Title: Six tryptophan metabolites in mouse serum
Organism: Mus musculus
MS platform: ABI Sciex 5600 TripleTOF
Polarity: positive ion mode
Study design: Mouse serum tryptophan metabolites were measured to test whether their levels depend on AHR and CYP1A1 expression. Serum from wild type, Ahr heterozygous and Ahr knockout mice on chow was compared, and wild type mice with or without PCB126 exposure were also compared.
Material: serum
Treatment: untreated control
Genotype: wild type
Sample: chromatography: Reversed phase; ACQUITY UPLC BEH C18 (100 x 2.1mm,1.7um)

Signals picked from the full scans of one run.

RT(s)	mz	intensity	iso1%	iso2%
314	245.1358	3.5e3	-	-
316	209.0786	2.4e4	11	-
316	169.0860	6.0e3	-	-
316	151.0752	3.8e3	-	-
316	123.0803	3.7e3	10	-
318	340.1033	6.9e3	-	-
323	227.0892	8.0e3	-	-
323	187.0965	5.2e3	11	-
333	321.1663	4.3e3	17	-
340	209.0786	2.3e4	-	-
340	123.0799	2.9e3	11	-
340	169.0857	2.3e3	-	-
340	187.0964	2.3e3	-	-
345	289.1621	6.9e3	14	-
347	712.8304	1.8e4	-	-
349	285.1308	6.5e3	16	-
352	820.8677	3.9e5	148	-
352	547.9152	3.7e5	-	-
352	547.5817	1.2e5	-	-
352	420.6759	5.6e3	-	-
352	560.9002	5.4e3	-	-
352	566.5554	3.8e3	-	-
352	562.2369	3.1e3	-	-
359	428.1883	3.7e3	-	-
364	245.1359	4.8e3	-	-
368	241.1044	8.1e3	-	-
368	197.0781	7.7e3	-	-
368	157.0853	4.7e3	-	-
368	270.0412	3.0e3	-	-
371	333.1892	6.0e3	15	-
383	241.1051	8.6e3	-	-
385	260.1863	1.8e4	16	-
392	241.1050	3.8e3	-	-
392	377.2155	3.3e3	19	-
394	303.1784	5.6e3	20	6
394	196.0947	2.3e3	-	-
404	241.1047	3.6e4	11	-
404	201.1122	5.8e3	-	-
418	347.2043	7.2e3	15	5
440	391.2305	3.7e3	31	-
442	211.0942	9.0e4	10	-
442	171.1017	8.3e4	-	-
442	125.0958	4.2e4	-	-
442	283.0508	1.2e4	-	-
442	233.0762	1.1e4	-	-
442	143.1064	7.4e3	-	-
442	153.0909	6.7e3	-	-
442	135.0802	3.7e3	-	-
447	255.1202	1.3e4	-	-
449	313.1623	9.6e3	15	-
449	215.1273	6.8e3	-	-
449	273.1685	3.4e3	20	-
452	317.1942	3.8e3	23	-
454	233.1379	2.2e3	-	-
456	185.1144	4.1e3	8	-
466	977.4936	1.4e4	-	-
466	977.2419	1.2e4	-	-
466	983.2369	3.8e3	-	-
471	361.2200	4.5e3	20	-
475	158.9611	2.4e3	-	-
485	317.1934	3.2e3	17	-
487	405.2459	3.9e3	21	9
494	457.1104	4.2e3	-	-
497	435.1287	9.5e3	-	-
504	361.2206	3.1e3	-	-
506	449.2723	2.7e3	33	6
513	247.1543	3.7e3	13	-
516	269.1364	1.9e4	14	-
516	225.1100	1.2e4	13	-
516	185.1171	1.0e4	-	-
516	229.1439	8.9e3	14	-
516	297.0662	7.2e3	-	-
516	139.1116	4.8e3	10	-
516	298.0725	4.4e3	16	20
516	331.2095	2.7e3	17	-
518	493.2993	2.6e3	37	-
525	54.0085	1.0e4	-	-
530	789.4305	5.1e3	-	-
530	375.2363	2.4e3	25	8
542	419.2624	2.9e3	24	8
554	463.2881	2.9e3	23	10
556	854.0964	6.2e3	-	-
556	853.9703	5.2e3	-	-
556	759.1964	4.5e3	-	-
556	853.8465	4.2e3	77	-
556	975.8218	4.1e3	-	-
556	975.9636	3.5e3	-	-
556	331.2095	3.5e3	14	-
556	759.0845	3.1e3	117	-
556	976.1068	2.9e3	-	-
556	976.2534	2.6e3	-	-
556	759.5313	2.5e3	-	-
556	853.7204	2.5e3	164	-
556	281.1721	2.4e3	-	-
556	975.6790	2.4e3	-	-
573	375.2359	3.9e3	18	-
585	419.2621	2.4e3	25	-
587	199.1330	1.4e4	-	-
587	239.1259	1.2e4	-	-
587	311.0821	7.9e3	-	-
587	153.1273	3.4e3	-	-
599	213.1098	1.7e4	11	-
599	345.2065	2.4e3	-	-
606	211.1326	3.9e3	13	-
606	233.1147	3.3e3	-	-
608	246.2426	3.2e3	-	-
608	972.1469	2.9e3	-	-
608	972.0357	2.5e3	108	-
608	972.4806	2.3e3	-	-
611	930.2708	1.9e4	-	-
611	930.3726	1.6e4	-	-
611	930.4716	1.5e4	-	-
611	930.1699	1.1e4	71	-
611	845.7028	1.0e4	-	-
611	845.7936	9.9e3	-	-
611	845.9756	9.4e3	5	11
611	845.8840	9.1e3	-	-
611	930.0718	8.0e3	146	-
611	846.0671	6.0e3	-	-
611	930.7721	4.9e3	-	-
611	845.6098	4.5e3	-	-
611	846.1589	4.4e3	-	-
611	929.9711	4.4e3	45	19
611	845.5206	4.1e3	-	-
611	929.8720	3.4e3	79	29
611	846.2493	2.8e3	-	-
611	775.4773	2.8e3	-	-
611	775.3107	2.6e3	-	-
611	932.5699	2.6e3	-	-
611	775.3950	2.3e3	-	-
618	266.1727	3.6e3	-	-
618	226.1803	2.3e3	-	-
623	347.2224	1.1e4	-	-
625	277.0411	4.6e3	-	-
627	970.2550	3.7e4	-	-
627	970.3661	2.5e4	98	-
627	970.5889	2.3e4	-	-
627	970.9235	1.4e4	12	53
627	970.1439	1.2e4	196	-
627	873.5331	8.1e3	-	-
627	873.6332	7.2e3	-	-
627	873.4323	6.7e3	-	-
627	873.7324	6.3e3	-	-
627	873.3324	5.3e3	83	-
627	969.9206	4.7e3	-	-
627	976.2474	3.7e3	94	-
627	873.2315	3.1e3	-	-
627	975.2540	2.8e3	-	-
627	972.2568	2.8e3	160	-
627	875.7301	2.5e3	-	-
627	875.8303	2.5e3	-	-
627	975.1420	2.3e3	106	-
630	970.0325	5.9e3	-	-
630	956.1388	2.7e3	89	-
630	956.0261	2.3e3	-	-
632	948.4677	1.3e4	-	-
632	948.3576	1.2e4	-	-
632	948.2466	1.1e4	-	-
632	948.8057	4.2e3	-	-
637	968.4761	2.5e4	-	-
637	968.8106	1.6e4	-	-
637	968.3658	1.5e4	125	-
637	871.9308	8.5e3	-	-
637	968.2546	8.1e3	266	-
637	871.8305	8.1e3	-	-
637	871.6306	7.2e3	56	-
637	872.0310	6.7e3	-	-
637	969.1455	6.4e3	-	-
637	971.1455	6.2e3	-	-
637	871.7317	5.9e3	59	-
637	971.2561	4.9e3	-	-
637	971.3658	4.0e3	-	-
637	968.1420	4.0e3	-	-
637	974.2464	2.6e3	126	-
637	973.3630	2.5e3	-	-
637	971.4760	2.3e3	-	-
646	433.2771	2.7e3	19	-
656	981.6985	3.4e3	250	-
656	277.1884	3.2e3	-	-
656	981.8090	3.0e3	257	-
656	397.1839	2.3e3	29	-
658	981.9215	4.5e3	257	-
658	477.3047	2.3e3	24	-
663	373.2740	9.9e3	-	-
663	355.2631	4.9e3	-	-
672	397.1835	3.3e3	-	-
689	391.2847	1.3e4	28	-
689	373.2738	9.1e3	-	-
689	355.2625	2.8e3	-	-
691	397.1821	3.6e3	-	-
699	250.1776	6.0e3	19	-
699	228.1954	4.2e3	18	-
703	411.1980	2.7e3	-	-
708	279.0931	2.2e4	-	-
708	301.0753	1.3e4	-	-
720	411.1999	2.4e4	-	-
720	389.2182	1.8e4	-	-
720	371.2071	2.4e3	-	-
722	274.2744	4.8e4	18	-
727	512.3360	3.4e3	20	-
732	309.1318	1.3e4	17	-
734	302.2156	1.0e4	-	-
734	353.1584	4.1e3	15	-
734	331.2114	2.6e3	-	-
734	505.3348	2.4e3	26	-
739	425.2160	5.3e4	22	-
739	403.2337	3.1e4	26	-
739	355.2646	2.4e4	-	-
739	373.2752	2.2e4	30	-
739	385.2231	7.5e3	-	-
739	426.3223	7.4e3	-	-
739	420.2606	7.2e3	-	-
739	397.1844	6.3e3	20	-
739	257.1758	5.1e3	-	-
739	441.2096	4.7e3	-	-
739	291.1576	4.1e3	-	-
739	436.2545	3.1e3	-	-
739	391.2850	2.7e3	31	-
739	233.1541	2.5e3	-	-
744	368.2804	4.1e3	-	-
746	344.2802	6.4e3	-	-
751	408.3093	4.2e3	27	15
753	352.2250	2.4e3	23	-
756	439.2310	8.8e3	-	-
756	417.2484	6.8e3	-	-
760	367.2102	4.0e3	-	-
763	398.2423	1.7e4	-	-
763	370.2968	1.6e4	30	6
763	376.2602	1.6e4	-	-
763	394.2923	4.6e3	-	-
765	437.1942	2.0e4	-	-
765	460.2700	4.2e3	-	-
765	241.1800	3.3e3	-	-
767	277.1746	8.0e3	-	-
767	339.2158	5.6e3	-	-
770	241.1414	3.5e3	-	-
772	378.2417	9.2e3	26	-
772	350.2552	2.5e3	-	-
775	453.2465	7.0e3	-	-
775	431.2654	6.0e3	-	-
779	372.3124	4.3e4	-	-
779	211.1334	2.8e3	-	-
784	415.2125	1.9e5	-	-
784	437.1945	1.3e5	31	4
784	416.2165	1.1e5	8	-
784	460.2706	2.4e4	32	-
784	433.2428	1.4e4	-	-
784	852.4030	1.2e4	-	-
784	453.1697	7.4e3	-	-
784	281.1387	3.0e3	-	-
784	331.2640	2.3e3	-	-
786	398.3277	3.0e4	-	-
786	337.2356	7.1e3	-	-
786	302.3057	4.2e3	-	-
786	588.3666	3.5e3	-	-
786	279.2324	2.4e3	-	-
789	195.1015	3.0e3	-	-
789	209.1175	2.8e3	-	-
791	307.2639	7.3e3	24	-
791	516.3083	3.9e3	-	-
794	448.3430	1.1e4	-	-
794	492.3098	8.5e3	-	-
796	337.1057	7.8e3	-	-
798	369.3527	1.0e5	-	-
798	371.3593	4.7e3	-	-
798	447.2847	3.5e3	-	-
798	385.2352	3.4e3	-	-
798	788.4819	2.5e3	-	-
798	727.4243	2.5e3	-	-
798	449.3270	2.5e3	-	-
801	774.5648	6.9e3	-	-
801	452.3139	3.9e3	-	-
801	826.5370	3.1e3	-	-
801	703.5753	2.5e3	48	-
801	487.2984	2.3e3	-	-
803	380.2570	8.4e4	23	-
803	362.2458	3.0e3	-	-
803	525.3079	2.5e3	-	-
806	400.3431	1.3e5	25	-
806	445.3686	4.0e3	-	-
808	468.3094	2.7e5	27	-
808	500.2785	1.7e5	27	-
808	490.2912	2.9e4	-	-
808	476.2786	1.3e4	25	-
808	522.2617	1.2e4	-	-
810	542.3250	1.3e6	27	5
810	564.3074	1.2e5	32	-
810	566.3215	2.4e4	35	-
810	290.6395	8.4e3	-	-
813	518.3253	2.1e5	28	-
813	530.3240	8.9e3	-	-
813	726.4202	6.8e3	-	-
813	524.3711	5.0e3	-	-
813	789.5530	3.9e3	-	-
813	504.3196	3.6e3	-	-
813	546.3539	3.3e3	-	-
813	848.5669	3.2e3	-	-
813	844.5492	3.2e3	-	-
813	480.3080	2.9e3	-	-
813	846.5484	2.6e3	-	-
813	864.5630	2.4e3	-	-
815	756.5557	1.5e5	47	12
815	540.3067	3.5e4	29	-
815	370.3560	3.3e4	-	-
815	804.5560	3.2e4	47	25
815	382.2721	2.5e4	-	-
815	778.5388	2.0e4	47	-
815	790.5614	1.9e4	55	21
815	506.3254	1.1e4	-	-
815	497.3432	5.1e3	-	-
815	822.5567	4.4e3	40	-
815	952.5426	3.8e3	54	-
815	812.5439	3.5e3	-	-
815	775.5683	3.5e3	-	-
815	772.5517	3.2e3	-	-
817	512.3360	1.1e5	-	-
817	740.4306	2.8e3	-	-
820	494.3246	1.2e6	31	3
820	516.3078	1.5e5	25	-
820	452.2782	1.7e4	-	-
820	275.6269	8.3e3	-	-
820	476.3147	5.5e3	-	-
820	966.5216	3.7e3	-	-
822	385.2737	6.6e3	-	-
822	357.2794	5.2e3	-	-
822	788.5379	3.9e3	-	-
822	870.5483	3.7e3	-	-
822	741.4382	3.6e3	-	-
822	824.5624	2.5e3	-	-
822	816.5711	2.5e3	62	-
822	765.5664	2.4e3	-	-
825	478.2933	6.6e4	28	-
825	556.3379	7.6e3	-	-
825	772.5451	4.6e3	-	-
825	759.5652	3.4e3	56	-
825	385.2784	2.9e3	-	-
825	279.2321	2.8e3	-	-
825	277.2171	2.3e3	-	-
827	538.4229	6.9e3	38	-
827	361.2734	5.5e3	-	-
827	289.6337	4.4e3	-	-
827	704.4168	3.3e3	-	-
827	387.2818	2.7e3	-	-
829	568.3403	3.2e6	31	6
829	526.2941	8.0e5	36	6
829	590.3227	1.4e5	32	7
829	548.2767	4.0e4	27	-
829	558.2938	6.0e3	-	-
832	482.3252	2.0e5	-	-
832	529.3102	8.4e3	-	-
832	936.5396	2.3e3	-	-
832	300.6333	2.3e3	-	-
834	544.3414	1.3e6	32	6
834	502.2943	1.9e5	32	10
834	478.2943	1.8e5	29	-
834	566.3241	5.1e4	35	-
834	560.3063	8.4e3	-	-
834	524.2781	7.8e3	-	-
834	820.4713	5.0e3	-	-
834	560.8011	4.6e3	-	-
834	468.2362	3.7e3	-	-
836	520.3405	4.9e6	37	6
836	542.3232	1.7e5	31	-
836	518.6911	3.1e4	32	-
836	548.3020	2.5e4	48	-
836	808.9709	1.2e4	-	-
836	790.9920	5.1e3	122	-
836	536.3363	4.9e3	-	-
836	547.2985	4.5e3	-	-
836	271.6591	4.1e3	-	-
836	550.3031	3.7e3	-	-
839	539.3169	1.4e4	51	-
839	279.6478	1.0e4	-	-
839	288.6352	8.4e3	-	-
839	624.4426	6.8e3	-	-
839	605.4344	3.8e3	-	-
841	804.5551	1.7e4	-	-
841	854.5718	1.2e4	59	37
841	562.3520	1.2e4	-	-
841	580.3616	8.8e3	-	-
841	830.5707	7.4e3	46	-
841	636.3887	6.5e3	-	-
841	637.3907	4.8e3	-	-
841	790.5572	4.2e3	-	-
841	602.3451	3.3e3	-	-
841	228.1962	2.3e3	-	-
844	570.3570	4.1e5	34	7
844	756.5562	1.2e5	49	17
844	528.3094	9.1e4	32	20
844	592.3388	5.0e4	-	-
844	778.5397	1.7e4	61	-
844	676.4192	6.9e3	-	-
844	934.5319	5.6e3	92	-
844	704.4128	4.4e3	-	-
844	692.4134	2.7e3	-	-
844	849.5729	2.5e3	-	-
844	678.4259	2.5e3	-	-
844	967.5265	2.3e3	-	-
846	508.3412	1.0e5	30	-
846	624.3845	2.8e3	-	-
